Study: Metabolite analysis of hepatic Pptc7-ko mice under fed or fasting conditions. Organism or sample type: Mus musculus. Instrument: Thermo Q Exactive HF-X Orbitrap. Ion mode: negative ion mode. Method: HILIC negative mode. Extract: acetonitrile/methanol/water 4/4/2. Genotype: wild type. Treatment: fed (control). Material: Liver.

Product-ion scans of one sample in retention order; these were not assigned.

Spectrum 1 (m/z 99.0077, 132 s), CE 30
55.0178|40%
71.0128|36%
99.0077|100%

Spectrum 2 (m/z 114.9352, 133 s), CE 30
59.0126|1%
71.0492|1%
97.9303|3%
114.9354|100%

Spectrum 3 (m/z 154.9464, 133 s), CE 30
59.0127|100%
154.9466|41%

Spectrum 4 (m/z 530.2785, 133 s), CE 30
53.8917|1%
122.9747|1%
135.9753|1%
226.9073|1%
313.9038|1%
353.6917|1%
372.0875|1%
413.8242|1%
414.8234|1%
512.7836|1%
530.2793|100%

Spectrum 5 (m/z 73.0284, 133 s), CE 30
72.9880|1%
72.9921|6%
73.0284|100%
73.0678|1%
73.0702|1%

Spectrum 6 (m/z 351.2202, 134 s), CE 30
255.2328|100%
273.1950|9%
351.2176|66%

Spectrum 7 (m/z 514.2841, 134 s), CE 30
513.5328|1%
514.2844|100%

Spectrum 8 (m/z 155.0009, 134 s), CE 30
59.0127|100%

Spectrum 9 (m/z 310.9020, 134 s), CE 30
274.8809|100%
292.8914|55%

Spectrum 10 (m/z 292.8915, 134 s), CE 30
232.9243|22%
274.8807|100%
292.8913|22%

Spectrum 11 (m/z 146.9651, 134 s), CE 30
57.9746|7%
61.9872|100%

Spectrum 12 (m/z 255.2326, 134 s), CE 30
61.9872|1%
154.9465|6%
172.9572|3%
255.2328|100%
